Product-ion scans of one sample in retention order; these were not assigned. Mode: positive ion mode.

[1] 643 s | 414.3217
Peak m/z | 85.1014 | 89.0598 | 93.0701 | 121.0649 | 133.0861 | 165.0912 | 177.1123 | 209.1174 | 271.1540 | 397.2953
height | 20 | 54 | 11 | 68 | 29 | 48 | 7 | 12 | 100 | 10

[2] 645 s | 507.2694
Peak m/z | 95.0856 | 176.9924 | 195.0032 | 313.2733 | 371.1636 | 507.2672
height | 7 | 7 | 100 | 30 | 7 | 10

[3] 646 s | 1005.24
Peak m/z | 91.0574 | 93.0544 | 287.0073 | 301.0591 | 357.0696 | 358.0703 | 359.0662 | 361.0274 | 362.0279 | 1005.2477
height | 40 | 8 | 8 | 20 | 18 | 14 | 13 | 14 | 8 | 100

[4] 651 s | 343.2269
Peak m/z | 109.1013 | 147.1172 | 155.0699 | 185.1320 | 199.1482 | 259.1331 | 283.2054 | 308.2654 | 311.1999 | 343.2223
height | 11 | 13 | 10 | 12 | 11 | 10 | 15 | 9 | 11 | 100

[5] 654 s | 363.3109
Peak m/z | 85.1014 | 89.0598 | 107.0703 | 133.0860 | 151.0967 | 177.1124 | 195.1229 | 363.3136
height | 17 | 100 | 6 | 36 | 5 | 7 | 21 | 7

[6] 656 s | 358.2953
Peak m/z | 81.0703 | 83.0856 | 90.0550 | 95.0856 | 97.1012 | 121.1012 | 135.1168 | 340.2856
height | 5 | 4 | 100 | 6 | 5 | 4 | 5 | 17

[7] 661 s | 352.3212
Peak m/z | 81.0701 | 83.0856 | 95.0856 | 97.1012 | 98.9843 | 107.0854 | 109.1013 | 123.1169 | 317.2838 | 335.2945
height | 59 | 18 | 73 | 15 | 58 | 12 | 41 | 23 | 21 | 100

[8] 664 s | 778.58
Peak m/z | 86.0966 | 91.0574 | 199.1805 | 213.1598 | 227.1756 | 299.0606 | 326.2437 | 340.2595 | 439.3276 | 552.4120
height | 52 | 54 | 44 | 44 | 100 | 46 | 52 | 60 | 44 | 50

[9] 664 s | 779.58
Peak m/z | 86.0965 | 91.0574 | 167.0558 | 227.1756 | 285.0084 | 299.0605 | 300.0618 | 355.0703 | 356.0715 | 357.0680
height | 38 | 100 | 46 | 39 | 41 | 76 | 34 | 50 | 45 | 35

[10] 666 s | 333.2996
Peak m/z | 85.1013 | 89.0598 | 107.0705 | 133.0860 | 151.0966
height | 18 | 100 | 5 | 17 | 29

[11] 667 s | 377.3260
Peak m/z | 85.1013 | 89.0598 | 133.0859 | 151.0968 | 156.1385 | 195.1230 | 377.3275
height | 16 | 100 | 38 | 8 | 6 | 23 | 6

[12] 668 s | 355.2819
Peak m/z | 91.0574 | 268.9780 | 285.0095 | 303.0205 | 355.2818
height | 100 | 24 | 89 | 9 | 82

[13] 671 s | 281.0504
Peak m/z | 84.0523 | 85.0285 | 85.0886 | 91.0574 | 193.2266 | 266.9995 | 281.0515
height | 10 | 11 | 10 | 48 | 13 | 100 | 85

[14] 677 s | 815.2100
Peak m/z | 91.0574 | 149.0450 | 167.0553 | 225.0430 | 239.0944 | 285.0082 | 299.0610 | 344.9768 | 355.0701 | 359.0294
height | 86 | 18 | 35 | 20 | 43 | 56 | 99 | 20 | 100 | 26

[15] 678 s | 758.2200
Peak m/z | 91.0574 | 149.0450 | 167.0555 | 225.0432 | 239.0949 | 299.0612 | 344.9767 | 355.0701 | 359.0288 | 415.0368
height | 35 | 14 | 36 | 17 | 26 | 100 | 16 | 13 | 40 | 13

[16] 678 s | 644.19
Peak m/z | 91.0575 | 223.0643 | 225.0424 | 237.0788 | 281.0495 | 283.0293 | 285.0093 | 297.0796 | 299.0611 | 355.0703
height | 26 | 16 | 22 | 6 | 14 | 4 | 27 | 12 | 100 | 70

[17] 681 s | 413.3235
Peak m/z | 115.0756 | 159.9899 | 264.7179 | 372.1663 | 413.3235
height | 4 | 4 | 4 | 91 | 100

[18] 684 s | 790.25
Peak m/z | 91.0574 | 167.0558 | 225.0427 | 237.0793 | 285.0093 | 299.0613 | 355.0703 | 359.0288 | 371.1015 | 429.0892
height | 73 | 32 | 22 | 95 | 65 | 100 | 98 | 73 | 22 | 31

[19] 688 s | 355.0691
Peak m/z | 91.0574 | 268.9779 | 285.0092 | 303.0198 | 355.0700
height | 100 | 22 | 87 | 12 | 65

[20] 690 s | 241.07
Peak m/z | 223.0639 | 225.0431 | 227.0221
height | 42 | 100 | 19

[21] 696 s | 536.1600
Peak m/z | 91.0573 | 149.0448 | 167.0554 | 239.0948 | 281.0503 | 283.0298 | 299.0610 | 344.9765 | 359.0286 | 415.0365
height | 12 | 14 | 31 | 8 | 10 | 7 | 100 | 17 | 9 | 12

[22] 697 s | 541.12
Peak m/z | 91.0574 | 167.0556 | 169.0516 | 299.0614 | 300.0604 | 301.0583 | 302.0595 | 303.0558 | 304.0575 | 541.1207
height | 3 | 3 | 4 | 3 | 4 | 11 | 13 | 6 | 4 | 100

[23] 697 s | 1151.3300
Peak m/z | 91.0574 | 167.0556 | 285.0086 | 299.0611 | 301.0590 | 355.0701 | 356.0692 | 357.0675 | 360.0298 | 361.0273
height | 100 | 34 | 38 | 50 | 38 | 48 | 40 | 51 | 34 | 47

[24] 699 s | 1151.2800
Peak m/z | 91.0574 | 167.0556 | 285.0085 | 299.0603 | 301.0593 | 355.0708 | 356.0713 | 357.0682 | 359.0283 | 361.0273
height | 100 | 32 | 42 | 41 | 36 | 44 | 37 | 56 | 35 | 41

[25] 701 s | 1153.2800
Peak m/z | 91.0575 | 285.0088 | 301.0583 | 356.0705 | 357.0673 | 358.0685 | 359.0683 | 360.0292 | 361.0261 | 1153.2820
height | 61 | 17 | 21 | 22 | 37 | 22 | 17 | 16 | 21 | 100

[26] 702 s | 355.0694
Peak m/z | 91.0574 | 93.0368 | 268.9777 | 285.0093 | 303.0203 | 355.0703
height | 100 | 5 | 20 | 88 | 10 | 66

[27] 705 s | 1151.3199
Peak m/z | 91.0574 | 167.0556 | 285.0086 | 299.0611 | 301.0587 | 355.0702 | 356.0710 | 357.0684 | 359.0279 | 361.0266
height | 100 | 29 | 38 | 39 | 32 | 45 | 43 | 49 | 32 | 36

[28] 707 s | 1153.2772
Peak m/z | 91.0574 | 167.0561 | 287.0066 | 299.0606 | 300.0620 | 301.0593 | 357.0691 | 358.0698 | 361.0256 | 1153.2827
height | 49 | 18 | 19 | 19 | 18 | 23 | 33 | 20 | 22 | 100

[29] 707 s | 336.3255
Peak m/z | 81.0700 | 83.0857 | 95.0855 | 97.1011 | 109.1011 | 121.1012 | 123.1168 | 133.1011 | 301.2893 | 319.2988
height | 91 | 69 | 91 | 47 | 61 | 32 | 40 | 27 | 45 | 100

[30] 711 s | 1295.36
Peak m/z | 91.0574 | 167.0557 | 225.0431 | 285.0090 | 299.0614 | 355.0698 | 356.0716 | 359.0291 | 360.0308 | 429.0892
height | 82 | 38 | 28 | 65 | 83 | 100 | 37 | 71 | 35 | 29

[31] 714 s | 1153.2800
Peak m/z | 91.0574 | 167.0558 | 286.0107 | 287.0068 | 299.0609 | 302.0599 | 357.0703 | 358.0692 | 844.1545 | 1153.2888
height | 34 | 10 | 8 | 8 | 7 | 6 | 10 | 8 | 7 | 100

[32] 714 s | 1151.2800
Peak m/z | 91.0574 | 287.0088 | 299.0606 | 301.0586 | 355.0696 | 356.0712 | 357.0687 | 358.0680 | 361.0266 | 1151.2876
height | 100 | 29 | 39 | 38 | 35 | 40 | 45 | 29 | 43 | 50

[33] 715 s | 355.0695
Peak m/z | 91.0574 | 268.9796 | 269.0034 | 284.9801 | 285.0094 | 303.0191 | 355.0702
height | 100 | 27 | 4 | 5 | 87 | 15 | 76

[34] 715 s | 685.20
Peak m/z | 91.0574 | 167.0555 | 225.0430 | 239.0949 | 355.0701 | 356.0707 | 359.0287 | 360.0291 | 429.0890 | 430.0893
height | 100 | 45 | 41 | 44 | 32 | 32 | 95 | 90 | 29 | 52

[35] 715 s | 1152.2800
Peak m/z | 91.0575 | 167.0554 | 285.0103 | 299.0607 | 301.0569 | 355.0701 | 357.0684 | 360.0290 | 361.0259 | 1152.2826
height | 100 | 29 | 31 | 35 | 42 | 30 | 52 | 29 | 33 | 67

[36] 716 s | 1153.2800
Peak m/z | 91.0574 | 286.0090 | 287.0081 | 355.0718 | 356.0735 | 357.0688 | 358.0661 | 361.0255 | 362.0274 | 1153.2820
height | 53 | 11 | 10 | 9 | 11 | 13 | 10 | 12 | 9 | 100

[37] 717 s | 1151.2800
Peak m/z | 91.0574 | 285.0092 | 299.0605 | 301.0570 | 355.0699 | 356.0706 | 357.0683 | 359.0287 | 361.0266 | 1151.2849
height | 100 | 44 | 44 | 36 | 42 | 45 | 60 | 43 | 40 | 37

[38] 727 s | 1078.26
Peak m/z | 91.0573 | 167.0551 | 287.0069 | 299.0606 | 301.0587 | 356.0688 | 357.0679 | 361.0263 | 362.0276 | 1078.2632
height | 55 | 13 | 24 | 13 | 26 | 11 | 33 | 12 | 10 | 100

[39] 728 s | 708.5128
Peak m/z | 327.0774 | 383.1409 | 439.2032 | 495.2659 | 496.2679 | 497.2717 | 551.3289 | 607.3918 | 609.3997 | 663.4548
height | 16 | 26 | 52 | 100 | 10 | 8 | 46 | 59 | 8 | 41

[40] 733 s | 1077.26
Peak m/z | 91.0574 | 285.0092 | 286.0090 | 299.0610 | 355.0713 | 356.0707 | 357.0676 | 358.0656 | 361.0249 | 1077.2611
height | 100 | 34 | 27 | 39 | 33 | 33 | 49 | 27 | 30 | 50

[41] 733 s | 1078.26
Peak m/z | 91.0574 | 167.0557 | 287.0075 | 299.0610 | 301.0607 | 355.0700 | 357.0681 | 358.0686 | 361.0261 | 1078.2642
height | 57 | 19 | 24 | 24 | 24 | 21 | 37 | 22 | 28 | 100

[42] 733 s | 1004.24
Peak m/z | 91.0574 | 167.0555 | 287.0087 | 299.0604 | 300.0613 | 356.0692 | 357.0681 | 358.0693 | 361.0270 | 1004.2465
height | 30 | 12 | 7 | 6 | 6 | 13 | 15 | 11 | 13 | 100

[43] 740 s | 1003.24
Peak m/z | 91.0574 | 286.0093 | 299.0617 | 300.0627 | 301.0593 | 355.0721 | 356.0707 | 357.0673 | 361.0251 | 1003.2438
height | 52 | 19 | 20 | 12 | 11 | 12 | 22 | 32 | 27 | 100

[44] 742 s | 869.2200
Peak m/z | 91.0574 | 237.0794 | 238.0806 | 239.0762 | 287.0068 | 300.0628 | 356.0696 | 357.0698 | 358.0689 | 869.2257
height | 45 | 24 | 17 | 22 | 16 | 16 | 16 | 21 | 20 | 100

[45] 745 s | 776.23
Peak m/z | 91.0573 | 167.0554 | 223.0637 | 225.0429 | 285.0091 | 299.0610 | 355.0700 | 359.0285 | 371.1012 | 429.0886
height | 89 | 34 | 34 | 33 | 79 | 100 | 100 | 66 | 25 | 21

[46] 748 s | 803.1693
Peak m/z | 137.0005 | 211.0197 | 285.0375 | 359.0576 | 467.1022 | 541.1207 | 615.1376
height | 16 | 7 | 13 | 54 | 62 | 100 | 5

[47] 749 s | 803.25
Peak m/z | 137.0007 | 211.0198 | 285.0382 | 359.0574 | 467.1018 | 541.1204 | 615.1399
height | 17 | 7 | 13 | 41 | 56 | 100 | 5

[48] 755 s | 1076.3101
Peak m/z | 91.0574 | 285.0093 | 299.0607 | 300.0614 | 355.0700 | 356.0710 | 357.0681 | 359.0276 | 360.0291 | 361.0262
height | 100 | 43 | 45 | 27 | 48 | 30 | 48 | 34 | 26 | 32

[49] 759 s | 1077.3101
Peak m/z | 91.0574 | 285.0088 | 287.0062 | 299.0605 | 301.0589 | 355.0703 | 356.0713 | 357.0695 | 358.0680 | 361.0250
height | 100 | 44 | 34 | 41 | 44 | 43 | 42 | 49 | 35 | 38

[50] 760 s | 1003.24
Peak m/z | 91.0574 | 287.0063 | 299.0609 | 301.0566 | 355.0721 | 356.0703 | 357.0706 | 361.0258 | 362.0262 | 1003.2440
height | 64 | 24 | 25 | 20 | 24 | 30 | 30 | 27 | 23 | 100

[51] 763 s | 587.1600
Peak m/z | 237.0791 | 238.0805 | 239.0768 | 240.0772 | 241.0744 | 242.0746 | 377.1749 | 381.4565 | 471.2534 | 587.1625
height | 19 | 26 | 36 | 27 | 5 | 4 | 3 | 3 | 3 | 100

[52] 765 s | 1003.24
Peak m/z | 91.0573 | 285.0092 | 287.0062 | 299.0609 | 301.0585 | 355.0708 | 356.0730 | 357.0685 | 361.0258 | 1003.2457
height | 100 | 39 | 35 | 36 | 34 | 37 | 45 | 49 | 39 | 89

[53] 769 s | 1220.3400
Peak m/z | 91.0574 | 167.0556 | 225.0428 | 239.0948 | 285.0090 | 299.0613 | 355.0699 | 359.0289 | 371.1015 | 429.0876
height | 75 | 28 | 25 | 16 | 74 | 76 | 100 | 90 | 21 | 31

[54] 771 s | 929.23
Peak m/z | 91.0574 | 167.0549 | 287.0066 | 299.0598 | 300.0588 | 355.0682 | 356.0691 | 357.0672 | 361.0269 | 929.2269
height | 46 | 19 | 9 | 10 | 10 | 9 | 7 | 10 | 9 | 100

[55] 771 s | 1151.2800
Peak m/z | 91.0574 | 167.0558 | 299.0603 | 301.0598 | 355.0700 | 356.0717 | 357.0663 | 359.0289 | 361.0262 | 1151.2894
height | 100 | 43 | 62 | 40 | 49 | 55 | 54 | 40 | 43 | 58

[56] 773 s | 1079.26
Peak m/z | 91.0574 | 285.0091 | 287.0051 | 299.0613 | 301.0598 | 356.0711 | 357.0685 | 358.0689 | 361.0257 | 1079.2600
height | 15 | 3 | 3 | 4 | 9 | 4 | 12 | 3 | 9 | 100

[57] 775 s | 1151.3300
Peak m/z | 91.0574 | 285.0083 | 287.0076 | 299.0607 | 301.0585 | 355.0704 | 356.0715 | 357.0688 | 359.0285 | 361.0258
height | 100 | 41 | 29 | 43 | 36 | 45 | 42 | 56 | 34 | 34

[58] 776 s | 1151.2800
Peak m/z | 91.0573 | 285.0085 | 287.0065 | 299.0606 | 301.0579 | 355.0701 | 356.0702 | 357.0686 | 361.0271 | 1151.2789
height | 100 | 39 | 33 | 39 | 39 | 37 | 41 | 53 | 39 | 36

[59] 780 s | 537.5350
Peak m/z | 281.2947 | 282.2787 | 299.3051 | 537.5299
height | 32 | 100 | 20 | 10

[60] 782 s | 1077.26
Peak m/z | 91.0574 | 285.0087 | 299.0605 | 301.0587 | 355.0695 | 356.0710 | 357.0683 | 360.0283 | 361.0264 | 1077.2650
height | 100 | 35 | 34 | 38 | 37 | 41 | 50 | 30 | 46 | 85

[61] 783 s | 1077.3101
Peak m/z | 91.0574 | 285.0093 | 287.0070 | 299.0609 | 301.0593 | 355.0705 | 356.0707 | 357.0677 | 358.0678 | 361.0273
height | 100 | 34 | 28 | 37 | 31 | 43 | 46 | 52 | 33 | 43

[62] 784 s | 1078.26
Peak m/z | 91.0574 | 167.0554 | 299.0610 | 301.0588 | 355.0702 | 356.0703 | 357.0690 | 358.0667 | 361.0272 | 1078.2661
height | 36 | 13 | 11 | 14 | 17 | 13 | 18 | 13 | 15 | 100

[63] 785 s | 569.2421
Peak m/z | 90.9766 | 158.9642 | 160.9682 | 226.9518 | 227.9547 | 228.9560 | 433.1876 | 449.2695 | 489.3043 | 569.2422
height | 17 | 19 | 7 | 27 | 2 | 20 | 2 | 2 | 5 | 100

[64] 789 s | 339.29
Peak m/z | 81.0700 | 83.0859 | 93.0701 | 95.0855 | 97.0650 | 97.1014 | 109.1013 | 135.1169 | 232.9278 | 339.2889
height | 18 | 22 | 6 | 33 | 5 | 19 | 11 | 6 | 5 | 100

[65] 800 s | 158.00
Peak m/z | 78.9972 | 97.0076 | 106.9920 | 125.0026
height | 9 | 40 | 50 | 100

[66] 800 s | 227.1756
Peak m/z | 83.0856 | 100.1121 | 209.1651 | 227.1757
height | 6 | 100 | 31 | 41

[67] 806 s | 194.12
Peak m/z | 82.9333 | 118.9546 | 121.0648 | 135.0441 | 141.9704 | 142.9782 | 147.9570 | 149.0598 | 170.9731 | 194.1176
height | 7 | 4 | 10 | 40 | 20 | 17 | 4 | 17 | 40 | 100

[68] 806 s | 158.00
Peak m/z | 78.9972 | 97.0076 | 106.9920 | 125.0026
height | 9 | 38 | 49 | 100

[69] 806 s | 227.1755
Peak m/z | 83.0855 | 100.1121 | 203.9386 | 209.1651 | 227.1759
height | 9 | 100 | 5 | 33 | 47

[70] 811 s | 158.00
Peak m/z | 78.9971 | 97.0076 | 106.9919 | 125.0025
height | 9 | 41 | 47 | 100

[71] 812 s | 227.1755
Peak m/z | 83.0858 | 100.1121 | 203.9388 | 208.9445 | 209.1651 | 227.1759
height | 8 | 100 | 6 | 6 | 35 | 45

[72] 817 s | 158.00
Peak m/z | 78.9971 | 97.0076 | 106.9919 | 125.0026
height | 11 | 41 | 51 | 100

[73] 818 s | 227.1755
Peak m/z | 83.0857 | 100.1121 | 203.9387 | 208.9432 | 209.1650 | 227.1759
height | 6 | 100 | 6 | 4 | 34 | 47

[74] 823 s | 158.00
Peak m/z | 78.9972 | 97.0076 | 106.9919 | 111.9683 | 125.0025
height | 10 | 40 | 50 | 5 | 100

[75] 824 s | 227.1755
Peak m/z | 83.0854 | 100.1121 | 203.9380 | 208.9439 | 209.1650 | 227.1759
height | 8 | 100 | 5 | 6 | 36 | 47

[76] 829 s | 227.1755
Peak m/z | 83.0856 | 100.1121 | 203.9390 | 208.9436 | 209.1650 | 227.1759
height | 6 | 100 | 8 | 5 | 32 | 41

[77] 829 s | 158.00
Peak m/z | 78.9971 | 97.0076 | 106.9919 | 125.0025
height | 9 | 40 | 49 | 100

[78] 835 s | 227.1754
Peak m/z | 83.0857 | 100.1120 | 203.9389 | 209.1649 | 227.1758
height | 7 | 100 | 7 | 35 | 40

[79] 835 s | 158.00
Peak m/z | 78.9972 | 97.0076 | 106.9919 | 111.9683 | 125.0025
height | 9 | 39 | 48 | 4 | 100

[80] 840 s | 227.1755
Peak m/z | 83.0856 | 100.1120 | 203.9382 | 209.1648 | 227.1757
height | 6 | 100 | 6 | 32 | 40

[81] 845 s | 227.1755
Peak m/z | 83.0855 | 100.1121 | 203.9381 | 209.1649 | 221.9040 | 227.1756
height | 5 | 100 | 6 | 32 | 4 | 43

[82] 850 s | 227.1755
Peak m/z | 83.0856 | 100.1121 | 209.1652 | 227.1758
height | 6 | 100 | 31 | 48

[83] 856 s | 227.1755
Peak m/z | 83.0857 | 100.1121 | 203.9377 | 209.1649 | 227.1758
height | 8 | 100 | 5 | 29 | 47

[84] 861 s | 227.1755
Peak m/z | 83.0856 | 100.1121 | 203.9381 | 209.1651 | 227.1758
height | 6 | 100 | 5 | 32 | 39

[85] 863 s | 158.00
Peak m/z | 78.9972 | 97.0076 | 106.9919 | 125.0025
height | 11 | 42 | 50 | 100

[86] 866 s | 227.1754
Peak m/z | 83.0857 | 100.1120 | 209.1651 | 227.1757
height | 7 | 100 | 27 | 46

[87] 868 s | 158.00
Peak m/z | 78.9972 | 97.0076 | 106.9919 | 125.0025
height | 10 | 40 | 53 | 100

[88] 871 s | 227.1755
Peak m/z | 83.0856 | 100.1120 | 209.1647 | 227.1758
height | 6 | 100 | 40 | 48

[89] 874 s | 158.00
Peak m/z | 78.9972 | 97.0076 | 106.9919 | 125.0025
height | 10 | 38 | 47 | 100

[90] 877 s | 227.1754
Peak m/z | 83.0856 | 100.1121 | 209.1652 | 227.1757
height | 7 | 100 | 33 | 48

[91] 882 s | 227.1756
Peak m/z | 83.0856 | 100.1121 | 209.1651 | 227.1757
height | 7 | 100 | 33 | 46

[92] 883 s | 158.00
Peak m/z | 78.9972 | 97.0076 | 106.9919 | 125.0025
height | 10 | 40 | 48 | 100

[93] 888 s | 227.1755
Peak m/z | 83.0855 | 100.1120 | 209.1649 | 227.1758
height | 7 | 100 | 34 | 45

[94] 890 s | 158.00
Peak m/z | 78.9972 | 97.0076 | 106.9919 | 125.0025
height | 10 | 39 | 48 | 100

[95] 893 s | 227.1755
Peak m/z | 83.0857 | 100.1120 | 209.1650 | 227.1757
height | 5 | 100 | 30 | 48

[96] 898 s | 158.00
Peak m/z | 78.9971 | 97.0076 | 106.9920 | 125.0026
height | 12 | 44 | 53 | 100

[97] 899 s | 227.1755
Peak m/z | 83.0857 | 100.1121 | 209.1651 | 227.1758
height | 5 | 100 | 34 | 41

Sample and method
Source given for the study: environmental samples
Mass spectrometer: Q Exactive
Preparation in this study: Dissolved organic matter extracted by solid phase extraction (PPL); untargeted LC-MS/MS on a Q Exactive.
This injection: extract: solid phase extraction PPL; material: coral reef dissolved organic matter (PPL extract); setting: coral reef incubation experiment
Data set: Coral reef DOM - REACTOME Hawaii 2017
